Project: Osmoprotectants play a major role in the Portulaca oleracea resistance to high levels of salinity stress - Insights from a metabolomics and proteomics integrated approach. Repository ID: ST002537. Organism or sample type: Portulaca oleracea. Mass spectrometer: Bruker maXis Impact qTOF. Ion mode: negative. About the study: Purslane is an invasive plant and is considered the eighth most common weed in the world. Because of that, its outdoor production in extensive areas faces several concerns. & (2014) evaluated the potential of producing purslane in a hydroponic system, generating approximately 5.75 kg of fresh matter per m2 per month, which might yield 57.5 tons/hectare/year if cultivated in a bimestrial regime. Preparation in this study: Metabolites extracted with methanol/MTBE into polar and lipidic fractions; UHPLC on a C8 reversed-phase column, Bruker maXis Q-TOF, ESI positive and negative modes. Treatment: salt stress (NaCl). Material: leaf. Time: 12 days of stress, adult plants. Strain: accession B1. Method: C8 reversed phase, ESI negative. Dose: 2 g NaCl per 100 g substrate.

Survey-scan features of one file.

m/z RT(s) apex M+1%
347.0 74 1.3e3 -
129.0 74 1.0e3 -
111.0 75 9.4e2 -
149.0 76 3.8e3 -
281.0 76 1.2e3 -
191.0 79 8.8e2 -
79.0 81 5.9e2 -
289.0 85 1.7e3 -
87.0 86 1.3e3 -
321.0 86 1.0e3 -
89.0 86 2.6e3 -
275.0 86 1.2e3 -
133.0 87 8.8e4 4
115.0 87 3.1e4 4
319.9 87 1.1e3 -
191.0 89 5.2e3 -
173.0 91 1.5e3 -
549.2 96 5.9e2 -
281.1 98 1.7e3 -
549.2 101 1.3e3 -
503.2 102 6.1e2 -
643.2 104 1.6e3 -
101.0 105 1.1e3 -
145.0 106 1.8e3 -
89.0 111 7.4e2 -
603.2 116 6.9e2 -
337.1 144 9.1e2 -
437.0 151 1.3e3 -
421.0 152 1.4e3 -
85.0 153 4.9e3 -
111.0 153 5.1e4 5
101.0 153 1.0e3 -
129.0 153 5.7e3 -
436.0 153 4.6e3 -
191.0 154 1.5e5 5
87.0 154 8.6e3 -
405.0 154 4.4e3 -
155.0 154 5.4e2 -
131.0 154 2.3e3 -
383.0 154 1.4e3 -
147.0 154 8.5e2 -
173.0 155 5.8e3 -
406.0 155 8.2e2 -
407.0 155 7.2e2 -
152.1 159 6.4e2 -
203.0 165 6.5e3 -
97.0 177 6.2e2 -
97.0 192 5.5e2 -
97.0 215 5.4e2 -
166.1 217 4.5e3 13
113.0 232 6.6e2 -
97.0 248 6.9e2 -
97.0 274 5.6e2 -
97.0 284 5.6e2 -
540.1 291 9.0e2 -
113.0 296 6.7e2 -
265.1 304 7.2e2 -
513.1 305 1.5e3 -
113.0 318 7.0e2 -
645.2 321 1.1e3 -
329.1 337 7.7e2 -
471.2 337 9.5e2 -
645.2 339 9.4e2 -
777.2 346 9.4e2 -
309.1 347 9.0e2 -
113.0 351 7.1e2 -
301.1 351 8.3e2 -
401.1 353 7.9e2 -
164.1 356 7.0e2 -
113.0 357 6.1e2 -
209.0 357 7.9e2 -
371.1 358 8.2e2 -
301.1 359 2.3e3 -
434.1 369 1.1e3 -
409.0 374 1.2e3 -
200.1 376 6.9e2 -
503.1 379 6.4e2 -
315.1 381 2.1e3 -
293.1 381 8.8e2 -
353.1 382 6.4e2 -
477.2 384 1.1e3 -
620.2 386 3.2e3 36
331.1 386 1.6e3 -
371.1 387 1.5e3 -
329.1 387 1.3e3 -
209.0 387 1.1e3 -
153.1 389 1.8e3 -
293.1 389 1.6e3 -
351.1 392 4.6e3 18
413.1 392 6.0e2 -
383.1 392 1.8e3 -
361.1 392 1.1e3 -
353.1 392 1.7e3 -
315.1 393 1.2e5 11
631.2 393 1.4e4 35
653.2 393 1.3e3 -
113.0 393 8.6e2 -
355.1 396 1.0e3 -
313.1 398 8.9e2 -
209.0 398 2.5e3 -
191.0 398 8.5e2 -
371.1 399 2.9e3 -
209.0 399 1.3e3 -
165.0 401 6.5e2 -
451.2 406 1.0e3 -
409.2 409 3.0e3 27
322.1 412 6.9e2 -
341.1 412 1.3e3 -
355.1 413 1.2e3 -
209.0 414 1.1e3 -
429.2 416 1.2e3 -
203.1 416 1.2e4 12
271.1 417 7.0e2 -
191.0 420 8.6e2 -
409.2 420 1.8e3 -
345.1 421 1.6e3 -
113.0 421 9.8e2 -
299.1 421 2.3e3 -
355.1 421 1.3e3 -
341.1 421 7.4e2 -
285.1 423 2.2e3 -
322.1 424 8.9e2 -
447.2 425 3.3e3 33
437.2 426 8.0e2 -
401.2 426 7.2e2 -
339.1 428 7.1e2 -
355.1 433 1.0e3 -
191.0 434 1.4e3 -
209.0 435 2.0e3 -
377.0 435 9.0e2 -
355.1 436 3.8e3 -
385.1 442 7.4e2 -
439.2 443 1.3e3 -
341.1 443 6.9e2 -
415.2 446 7.0e3 -
447.2 446 7.7e2 -
401.2 446 1.3e3 -
416.2 447 1.6e3 -
353.1 447 1.2e3 -
191.1 448 1.1e3 -
355.1 450 1.4e3 -
191.0 450 1.1e3 -
385.1 451 1.7e3 -
209.0 452 6.8e2 -
399.2 453 1.9e3 -
416.1 453 1.4e3 -
207.1 454 1.7e4 9
348.1 454 1.1e4 17
304.1 454 4.3e3 -
351.1 455 1.0e3 -
387.2 455 4.6e3 20
191.0 460 6.2e2 -
355.1 460 2.3e3 -
209.0 462 1.2e3 -
355.1 463 9.7e3 16
433.2 463 3.1e3 -
193.1 463 2.3e3 -
423.1 463 7.7e2 -
387.2 465 8.8e3 -
391.2 466 1.1e3 -
388.2 466 1.9e3 -
431.2 467 3.9e3 28
165.0 468 2.4e3 -
121.0 468 1.3e3 -
341.1 469 1.2e3 -
501.6 471 2.1e3 32
502.1 471 9.4e2 -
431.2 475 3.0e3 21
305.1 475 8.9e2 -
355.1 476 7.4e2 -
389.2 477 5.2e2 -
664.2 479 5.8e2 -
415.2 480 3.4e3 -
351.1 481 4.1e3 17
307.1 481 1.2e3 -
433.2 483 3.7e3 25
431.2 484 1.0e3 -
387.2 485 4.7e3 -
361.1 485 1.3e3 -
493.6 486 3.3e3 -
373.1 487 8.6e2 -
493.6 487 5.6e3 21
494.1 487 3.0e3 -
391.1 488 1.7e3 -
988.3 488 8.0e2 -
509.1 490 1.5e3 -
508.6 490 3.3e3 20
415.2 494 2.0e3 -
439.2 495 7.5e2 -
591.2 498 1.3e3 -
371.1 498 8.8e2 -
856.2 502 1.4e3 -
826.2 502 6.2e2 -
431.2 503 3.1e3 26
365.1 504 4.6e3 14
377.2 504 1.5e3 -
485.6 505 1.0e3 -
433.2 506 8.3e2 -
500.6 506 7.8e3 22
501.1 506 5.5e3 -
